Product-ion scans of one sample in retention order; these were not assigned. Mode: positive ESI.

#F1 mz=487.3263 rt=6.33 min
{"Mz": [95.086, 117.088, 184.140, 233.080, 284.142, 312.901, 321.114, 407.344, 419.183, 432.071, 464.010, 467.107, 485.300, 487.325], "rel_int": [46, 35, 49, 46, 35, 67, 41, 137, 39, 40, 45, 36, 58, 1000]}

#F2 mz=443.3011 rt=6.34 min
{"Mz": [103.076, 202.955, 220.975, 283.268, 363.311, 367.880, 383.157, 402.363, 407.185, 419.184, 426.219, 437.004, 437.193, 443.298], "rel_int": [77, 129, 87, 160, 115, 79, 148, 83, 79, 124, 148, 77, 92, 1000]}

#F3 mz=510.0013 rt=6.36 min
{"Mz": [89.060, 144.074, 225.033, 229.925, 275.072, 345.870, 370.739, 429.317, 431.287, 451.497, 490.137, 498.493, 507.497, 508.485], "rel_int": [301, 195, 176, 212, 161, 174, 184, 642, 161, 238, 169, 386, 1000, 158]}

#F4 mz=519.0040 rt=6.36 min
{"Mz": [188.109, 207.054, 222.123, 254.183, 380.894, 381.696, 470.536, 498.495, 499.001, 502.249, 507.502, 507.998, 510.018, 517.376], "rel_int": [194, 226, 185, 232, 259, 192, 188, 226, 252, 212, 1000, 230, 319, 437]}

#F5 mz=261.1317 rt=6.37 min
{"Mz": [169.101, 184.098, 188.078, 232.851, 261.134], "rel_int": [133, 101, 98, 50, 1000]}

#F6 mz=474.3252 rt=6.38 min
{"Mz": [83.089, 85.065, 107.083, 121.100, 137.085, 215.143, 247.152, 310.898, 338.200, 364.676, 372.885, 382.327, 432.862, 460.008], "rel_int": [498, 365, 415, 377, 407, 431, 377, 361, 1000, 365, 390, 394, 543, 394]}

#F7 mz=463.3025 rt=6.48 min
{"Mz": [145.091, 178.135, 262.238, 290.876, 345.066, 386.245, 399.013, 399.851, 429.179, 430.869, 451.990, 460.273, 461.285, 463.302], "rel_int": [79, 94, 100, 82, 79, 78, 103, 84, 84, 89, 142, 86, 123, 1000]}

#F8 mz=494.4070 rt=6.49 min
{"Mz": [133.084, 163.100, 195.122, 228.116, 233.935, 283.262, 350.858, 369.388, 387.161, 394.831, 436.726, 464.496, 481.659, 486.332], "rel_int": [552, 502, 649, 470, 484, 1000, 594, 466, 466, 548, 530, 539, 539, 562]}

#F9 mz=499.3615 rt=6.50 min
{"Mz": [89.060, 133.086, 177.116, 195.126, 254.152, 283.254, 289.161, 417.236, 417.726, 450.842, 457.554, 472.847, 497.314, 499.361], "rel_int": [313, 1000, 467, 313, 307, 464, 696, 288, 361, 335, 304, 298, 495, 730]}

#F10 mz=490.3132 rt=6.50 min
{"Mz": [89.058, 133.086, 177.111, 188.106, 283.271, 383.029, 395.740, 454.753, 479.317, 479.820, 487.357, 487.803, 488.367, 490.310], "rel_int": [151, 99, 122, 103, 79, 91, 100, 91, 106, 95, 124, 118, 92, 1000]}

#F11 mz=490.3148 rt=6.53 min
{"Mz": [133.084, 144.078, 173.133, 283.158, 284.161, 332.863, 379.981, 424.264, 435.798, 458.358, 464.764, 487.359, 488.297, 488.372], "rel_int": [696, 659, 484, 623, 448, 701, 474, 448, 546, 830, 464, 1000, 490, 623]}

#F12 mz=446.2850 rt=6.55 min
{"Mz": [89.060, 97.066, 172.035, 197.154, 291.842, 315.885, 316.227, 329.187, 363.225, 383.694, 430.862, 444.340, 444.372, 446.288], "rel_int": [169, 159, 145, 177, 172, 153, 160, 159, 163, 153, 197, 266, 197, 1000]}

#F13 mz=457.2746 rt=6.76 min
{"Mz": [133.087, 211.089, 223.976, 239.112, 283.262, 285.125, 299.911, 337.138, 353.098, 416.197, 433.187, 451.201, 454.389, 457.272], "rel_int": [140, 139, 124, 145, 117, 129, 132, 114, 120, 95, 169, 122, 123, 1000]}

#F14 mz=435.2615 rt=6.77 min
{"Mz": [204.081, 219.051, 247.234, 291.091, 293.161, 312.318, 348.247, 379.163, 389.903, 415.185, 416.182, 427.161, 433.188, 435.261], "rel_int": [164, 273, 162, 172, 148, 162, 159, 162, 193, 307, 263, 166, 329, 1000]}

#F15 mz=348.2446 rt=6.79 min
{"Mz": [121.103, 150.135, 160.059, 175.030, 191.176, 213.156, 237.140, 237.218, 255.299, 271.242, 293.181, 309.174, 329.269, 348.245], "rel_int": [275, 301, 326, 589, 314, 263, 407, 1000, 343, 365, 288, 275, 521, 458]}

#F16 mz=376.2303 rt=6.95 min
{"Mz": [166.091, 237.072, 248.102, 251.090, 257.073, 284.265, 292.064, 307.104, 308.102, 324.207, 338.124, 351.118, 352.696, 376.230], "rel_int": [78, 46, 69, 63, 83, 54, 57, 94, 58, 96, 52, 30, 46, 1000]}

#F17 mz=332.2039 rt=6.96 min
{"Mz": [79.027, 182.067, 205.035, 213.089, 219.052, 251.080, 279.162, 279.193, 283.262, 287.177, 293.084, 294.105, 301.685, 332.206], "rel_int": [200, 184, 117, 366, 102, 102, 178, 175, 437, 157, 128, 120, 164, 1000]}

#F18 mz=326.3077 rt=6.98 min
{"Mz": [169.206, 285.176, 303.186, 307.246, 309.273], "rel_int": [699, 1000, 783, 1000, 735]}

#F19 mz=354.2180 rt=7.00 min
{"Mz": [117.969, 131.092, 160.056, 182.071, 204.084, 226.100, 235.098, 263.236, 283.258, 301.185, 301.691, 321.068, 352.393, 354.218], "rel_int": [68, 65, 94, 188, 68, 75, 61, 85, 88, 140, 104, 59, 84, 1000]}

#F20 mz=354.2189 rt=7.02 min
{"Mz": [138.052, 160.055, 161.143, 169.065, 175.032, 183.071, 218.043, 226.103, 235.105, 283.274, 293.095, 307.104, 337.204, 354.221], "rel_int": [81, 328, 66, 91, 74, 95, 70, 64, 82, 81, 127, 69, 75, 1000]}

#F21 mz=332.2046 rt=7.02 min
{"Mz": [85.064, 100.999, 149.060, 160.057, 182.068, 213.092, 219.055, 283.099, 283.272, 285.297, 313.272, 315.273, 332.203], "rel_int": [110, 58, 80, 127, 96, 126, 109, 46, 160, 17, 96, 86, 1000]}

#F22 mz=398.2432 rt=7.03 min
{"Mz": [83.084, 118.096, 167.066, 187.111, 189.044, 204.087, 205.065, 207.057, 237.070, 270.115, 319.110, 323.206, 396.414, 398.242], "rel_int": [118, 104, 186, 128, 173, 216, 115, 121, 136, 152, 111, 116, 173, 1000]}

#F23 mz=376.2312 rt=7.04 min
{"Mz": [141.046, 175.025, 182.070, 187.029, 213.082, 219.055, 248.108, 263.088, 283.262, 286.171, 301.183, 334.015, 359.250, 376.234], "rel_int": [106, 106, 291, 80, 132, 235, 177, 118, 96, 116, 101, 122, 228, 1000]}

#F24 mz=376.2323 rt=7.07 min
{"Mz": [182.070, 197.136, 235.102, 248.100, 283.258, 307.104, 337.120, 343.358, 366.679, 368.838], "rel_int": [1000, 375, 714, 190, 649, 613, 559, 107, 589, 393]}

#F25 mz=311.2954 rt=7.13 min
{"Mz": [161.098, 177.055, 209.186, 229.060, 241.939, 272.883, 277.879, 294.172, 295.200], "rel_int": [789, 633, 844, 833, 922, 933, 867, 511, 1000]}

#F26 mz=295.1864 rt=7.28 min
{"Mz": [139.054, 154.056, 155.053, 172.044, 176.072, 189.042, 219.064, 220.054, 237.069, 263.082, 264.079, 281.098, 283.260, 295.188], "rel_int": [37, 74, 33, 32, 349, 37, 43, 32, 38, 155, 33, 45, 100, 1000]}

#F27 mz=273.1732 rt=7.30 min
{"Mz": [95.084, 145.015, 149.013, 154.058, 155.058, 157.015, 175.029, 207.054, 219.054, 250.263, 251.164, 263.083, 264.080, 273.172], "rel_int": [60, 52, 54, 975, 79, 57, 100, 53, 178, 54, 63, 195, 67, 1000]}

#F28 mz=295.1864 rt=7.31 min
{"Mz": [111.114, 154.056, 175.030, 176.071, 189.045, 201.056, 207.058, 219.055, 241.118, 245.077, 263.077, 283.266, 284.266, 295.186], "rel_int": [33, 148, 49, 473, 62, 54, 59, 66, 36, 38, 114, 138, 50, 1000]}

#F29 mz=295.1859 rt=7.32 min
{"Mz": [145.025, 153.052, 176.070, 180.164, 187.026, 207.048, 219.056, 252.086, 263.081, 283.264, 284.270, 284.294, 285.268, 295.184], "rel_int": [47, 61, 232, 37, 37, 39, 158, 39, 241, 249, 70, 38, 66, 1000]}

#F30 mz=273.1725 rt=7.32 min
{"Mz": [112.994, 132.044, 154.058, 163.060, 175.028, 189.039, 207.049, 219.053, 235.904, 237.063, 252.943, 256.204, 263.080, 273.172], "rel_int": [91, 102, 1000, 108, 110, 73, 70, 113, 124, 133, 70, 76, 494, 932]}

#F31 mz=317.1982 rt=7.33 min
{"Mz": [107.072, 154.060, 176.079, 189.043, 189.078, 198.083, 239.079, 255.092, 263.081, 276.944, 283.263, 295.185, 307.108, 317.200], "rel_int": [69, 102, 56, 53, 54, 135, 48, 75, 89, 43, 106, 54, 45, 1000]}

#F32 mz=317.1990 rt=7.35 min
{"Mz": [149.072, 163.011, 189.074, 193.042, 219.107, 220.059, 266.198, 281.095, 283.266, 289.102, 307.130, 307.167, 313.165, 315.022], "rel_int": [591, 835, 717, 630, 787, 1000, 276, 323, 409, 425, 528, 433, 142, 299]}

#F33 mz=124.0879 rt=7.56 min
{"Mz": [107.062, 124.090], "rel_int": [183, 1000]}

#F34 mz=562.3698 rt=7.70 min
{"Mz": [89.060, 97.106, 133.092, 153.166, 177.113, 188.102, 239.141, 283.259, 300.301, 309.282, 311.294, 439.248, 560.398, 562.367], "rel_int": [95, 44, 101, 39, 52, 41, 63, 50, 39, 41, 111, 48, 74, 1000]}

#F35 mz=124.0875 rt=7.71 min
{"Mz": [123.098, 123.963, 124.032, 124.088, 124.126], "rel_int": [136, 60, 101, 1000, 92]}

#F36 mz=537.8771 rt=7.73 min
{"Mz": [123.119, 133.086, 175.091, 175.116, 177.112, 181.069, 223.152, 283.265, 311.295, 312.301, 313.310, 355.238, 529.869, 537.870], "rel_int": [270, 347, 283, 222, 799, 220, 233, 214, 1000, 569, 426, 349, 312, 323]}

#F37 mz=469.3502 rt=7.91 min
{"Mz": [89.058, 133.975, 227.219, 287.200, 348.814, 424.841, 454.359, 469.349], "rel_int": [124, 116, 165, 114, 34, 112, 176, 1000]}

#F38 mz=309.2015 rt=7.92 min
{"Mz": [95.085, 129.129, 149.133, 160.911, 171.031, 179.148, 193.045, 217.195, 219.062, 246.065, 263.088, 264.083, 307.106, 309.202], "rel_int": [218, 278, 231, 213, 255, 205, 192, 186, 302, 181, 147, 173, 572, 1000]}

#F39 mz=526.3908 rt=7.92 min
{"Mz": [171.108, 211.208, 253.159, 256.997, 331.225, 409.411, 416.313, 417.331, 480.385, 502.755, 509.434, 524.428, 526.394], "rel_int": [650, 606, 431, 591, 1000, 518, 445, 387, 438, 810, 380, 547, 547]}

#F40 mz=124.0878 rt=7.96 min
{"Mz": [123.091, 124.028, 124.086], "rel_int": [91, 74, 1000]}

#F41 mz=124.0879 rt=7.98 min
{"Mz": [75.947, 124.087], "rel_int": [49, 1000]}

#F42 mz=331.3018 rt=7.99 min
{"Mz": [117.074, 161.097, 185.970, 197.223, 288.903, 301.258, 313.296, 329.189, 331.303], "rel_int": [270, 286, 78, 149, 373, 162, 169, 253, 1000]}

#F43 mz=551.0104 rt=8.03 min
{"Mz": [89.064, 196.128, 283.264, 284.274, 311.314, 381.840, 411.065, 490.377, 529.997, 530.313, 535.413, 536.999, 538.003, 539.512], "rel_int": [300, 261, 811, 258, 291, 306, 264, 270, 406, 291, 261, 1000, 303, 276]}

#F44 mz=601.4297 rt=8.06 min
{"Mz": [134.092, 162.902, 214.961, 326.323, 367.356, 375.185, 397.293, 437.380, 566.560, 599.206, 599.381, 599.443, 599.579, 601.432], "rel_int": [56, 60, 58, 68, 60, 60, 68, 78, 65, 69, 58, 577, 65, 1000]}

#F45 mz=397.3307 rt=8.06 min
{"Mz": [137.080, 184.887, 190.891, 288.039, 351.824, 370.315, 395.210, 395.316, 397.331], "rel_int": [261, 191, 202, 96, 103, 173, 209, 393, 1000]}

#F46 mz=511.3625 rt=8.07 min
{"Mz": [177.115, 225.113, 226.947, 255.115, 314.788, 320.875, 364.304, 389.320, 407.979, 415.296, 430.974, 471.657, 473.923, 511.363], "rel_int": [30, 16, 16, 19, 19, 17, 24, 15, 21, 15, 23, 19, 21, 1000]}

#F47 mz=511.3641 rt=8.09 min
{"Mz": [87.046, 90.977, 123.118, 133.088, 181.055, 267.154, 311.296, 328.852, 331.168, 464.232, 502.806, 509.331, 509.391, 511.363], "rel_int": [10, 12, 10, 9, 16, 13, 10, 10, 9, 13, 14, 20, 9, 1000]}

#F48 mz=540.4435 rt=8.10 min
{"Mz": [135.117, 176.153, 188.104, 193.153, 196.134, 254.174, 254.213, 271.147, 294.212, 309.224, 374.207, 404.321, 472.376, 540.441], "rel_int": [57, 69, 84, 59, 67, 242, 52, 68, 82, 77, 62, 60, 53, 1000]}

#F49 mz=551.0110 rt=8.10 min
{"Mz": [89.059, 229.103, 311.302, 340.326, 362.212, 378.220, 471.981, 481.258, 482.381, 528.002, 536.990, 537.502, 538.006, 539.512], "rel_int": [218, 230, 1000, 259, 254, 213, 271, 223, 252, 370, 380, 298, 518, 300]}

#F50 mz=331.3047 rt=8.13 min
{"Mz": [89.040, 95.013, 95.086, 113.079, 134.146, 178.880, 189.164, 223.173, 272.849, 286.876, 312.084, 313.292, 329.190, 331.304], "rel_int": [226, 262, 288, 325, 169, 275, 234, 192, 182, 140, 146, 358, 403, 1000]}

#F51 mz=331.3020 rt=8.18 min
{"Mz": [77.003, 114.029, 180.917, 208.065, 313.294, 313.853, 329.244, 331.299], "rel_int": [174, 213, 285, 234, 330, 78, 93, 1000]}

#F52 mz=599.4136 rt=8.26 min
{"Mz": [82.947, 99.114, 135.115, 229.206, 251.098, 313.296, 373.252, 398.200, 427.362, 576.340, 595.524, 595.917, 597.436, 599.415], "rel_int": [13, 10, 10, 10, 9, 10, 10, 11, 9, 10, 11, 14, 37, 1000]}

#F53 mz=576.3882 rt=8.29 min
{"Mz": [85.100, 117.093, 125.135, 265.251, 281.150, 285.239, 300.865, 421.235, 440.258, 569.312, 573.389, 573.445, 573.911, 576.386], "rel_int": [75, 65, 65, 58, 72, 58, 61, 96, 59, 98, 218, 96, 184, 1000]}

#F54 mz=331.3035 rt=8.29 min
{"Mz": [95.016, 111.087, 118.075, 131.090, 165.922, 182.869, 192.072, 258.870, 267.242, 268.260, 313.296, 321.877, 329.191, 331.305], "rel_int": [204, 58, 207, 204, 174, 118, 116, 207, 45, 128, 375, 151, 154, 1000]}

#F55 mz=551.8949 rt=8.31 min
{"Mz": [85.104, 89.059, 184.955, 247.935, 261.873, 285.009, 297.323, 322.872, 377.222, 409.336, 411.939, 418.872, 543.377, 551.894], "rel_int": [497, 419, 424, 409, 572, 458, 502, 463, 616, 478, 562, 404, 1000, 527]}

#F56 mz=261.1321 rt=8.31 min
{"Mz": [192.874, 216.887, 220.866, 243.896, 261.129], "rel_int": [86, 105, 117, 83, 1000]}

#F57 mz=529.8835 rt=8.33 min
{"Mz": [89.063, 133.085, 149.029, 186.001, 195.119, 232.131, 247.099, 283.169, 402.287, 406.258, 501.326, 507.503, 527.389, 529.890], "rel_int": [274, 197, 178, 160, 154, 241, 171, 158, 265, 193, 160, 186, 1000, 186]}

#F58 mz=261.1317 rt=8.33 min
{"Mz": [80.947, 217.110, 238.924, 243.925, 261.132], "rel_int": [85, 123, 59, 98, 1000]}

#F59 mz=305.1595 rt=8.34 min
{"Mz": [156.139, 185.085, 221.868, 260.868, 262.896, 263.892, 281.896, 303.104, 305.158], "rel_int": [216, 142, 216, 158, 340, 270, 124, 216, 1000]}

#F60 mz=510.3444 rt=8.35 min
{"Mz": [164.053, 172.954, 184.079, 184.888, 185.196, 197.225, 265.144, 311.292, 371.790, 376.904, 382.842, 495.434, 499.885, 510.343], "rel_int": [130, 96, 89, 95, 158, 122, 97, 100, 82, 105, 119, 83, 98, 1000]}

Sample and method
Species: Homo sapiens
Instrument: maXis
Preparation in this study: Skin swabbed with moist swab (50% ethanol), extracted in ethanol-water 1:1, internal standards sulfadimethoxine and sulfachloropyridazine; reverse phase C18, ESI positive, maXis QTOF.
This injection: extract: ethanol-water 1:1; material: facial skin swab; method: C18 reverse phase, ESI positive, maXis; clinical group: healthy
Project: Shiseido skin samples
